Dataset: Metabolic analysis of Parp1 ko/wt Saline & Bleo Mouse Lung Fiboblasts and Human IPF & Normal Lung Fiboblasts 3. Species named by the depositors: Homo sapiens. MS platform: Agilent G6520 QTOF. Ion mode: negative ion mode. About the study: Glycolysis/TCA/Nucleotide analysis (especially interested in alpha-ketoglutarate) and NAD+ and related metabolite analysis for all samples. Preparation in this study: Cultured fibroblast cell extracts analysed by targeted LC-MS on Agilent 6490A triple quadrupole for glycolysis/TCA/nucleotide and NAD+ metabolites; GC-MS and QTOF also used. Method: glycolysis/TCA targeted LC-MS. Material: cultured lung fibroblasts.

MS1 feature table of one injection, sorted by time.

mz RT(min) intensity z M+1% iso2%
133.049 10.12 4.9e2 - - -
129.091 10.14 1.0e3 - - -
235.178 10.16 8.2e2 - - -
325.018 10.16 7.5e2 - - -
423.091 10.16 5.6e2 - - -
435.086 10.17 5.9e2 - - -
999.011 10.17 5.4e2 - - -
332.911 10.17 5.0e2 - - -
909.053 10.17 5.0e2 - - -
276.049 10.17 4.8e2 - - -
242.175 10.17 4.7e2 - - -
250.038 10.19 5.6e2 - - -
1080.009 10.19 5.5e2 - - -
130.088 10.21 7.8e2 - - -
142.018 10.21 5.6e2 - - -
263.050 10.22 1.0e3 - - -
253.214 10.22 8.0e2 - - -
245.044 10.22 7.4e2 - - -
339.031 10.22 5.5e2 - - -
271.082 10.22 4.9e2 - - -
332.916 10.24 4.8e2 - - -
187.097 10.26 5.7e2 - - -
330.914 10.27 8.6e2 - - -
115.039 10.29 4.9e2 - - -
331.918 10.31 5.1e2 - - -
208.069 10.32 8.2e2 - - -
121.034 10.36 1.1e3 - - -
305.018 10.36 8.5e2 - - -
253.217 10.36 7.6e2 - - -
249.974 10.36 6.4e2 - - -
271.157 10.41 6.0e2 - - -
174.991 10.41 5.7e2 - - -
994.025 10.42 6.4e2 - - -
828.986 10.42 4.7e2 - - -
227.200 10.44 1.2e3 - - -
130.084 10.44 6.1e2 - - -
325.021 10.46 6.9e2 - - -
130.089 10.46 6.3e2 - - -
281.247 10.47 9.6e2 - - -
325.015 10.49 6.5e2 - - -
162.077 10.49 5.7e2 - - -
195.810 10.49 5.2e2 - - -
288.907 10.51 7.4e2 - - -
116.971 10.52 1.0e3 - - -
136.891 10.52 4.8e2 - - -
177.041 10.54 7.1e2 - - -
693.972 10.54 6.0e2 - - -
263.051 10.56 6.4e2 - - -
269.244 10.56 5.8e2 - - -
209.066 10.57 5.7e2 - - -
126.045 10.61 6.5e2 - - -
1034.983 10.61 5.4e2 - - -
1032.008 10.61 4.8e2 - - -
982.280 10.64 7.2e2 - - -
176.983 10.64 5.6e2 - - -
325.015 10.65 8.8e2 - - -
235.182 10.65 8.3e2 - - -
130.087 10.65 6.4e2 - - -
159.846 10.65 5.3e2 - - -
136.895 10.67 6.8e2 - - -
197.804 10.69 5.5e2 - - -
258.919 10.70 7.5e2 - - -
1010.016 10.70 4.8e2 - - -
136.963 10.72 1.1e3 - - -
693.966 10.72 5.7e2 - - -
138.018 10.74 6.8e2 - - -
223.020 10.77 6.3e2 - - -
982.406 10.77 5.3e2 - - -
142.021 10.77 5.3e2 - - -
245.042 10.79 5.2e2 - - -
248.045 10.82 1.0e3 - - -
253.216 10.82 7.4e2 - - -
281.247 10.92 7.9e2 - - -
174.990 10.92 5.6e2 - - -
136.964 10.95 9.9e2 - - -
253.215 10.95 6.5e2 - - -
339.033 10.97 5.8e2 - - -
234.923 11.00 6.4e2 - - -
176.987 11.02 7.1e2 - - -
235.179 11.04 8.1e2 - - -
124.039 11.04 6.8e2 - - -
130.992 11.04 6.2e2 - - -
281.249 11.09 8.3e2 - - -
116.969 11.09 7.0e2 - - -
1063.023 11.09 5.3e2 - - -
162.839 11.10 4.8e2 - - -
177.040 11.12 6.9e2 - - -
192.958 11.12 4.8e2 - - -
581.956 11.14 9.4e2 - - -
728.998 11.14 6.7e2 - - -
1046.004 11.14 5.0e2 - - -
121.030 11.15 1.2e3 - - -
161.840 11.15 8.6e2 - - -
124.042 11.15 8.0e2 - - -
199.169 11.15 6.4e2 - - -
159.844 11.17 6.7e2 - - -
253.215 11.19 6.4e2 - - -
274.051 11.19 5.9e2 - - -
316.062 11.19 5.3e2 - - -
982.406 11.19 5.0e2 - - -
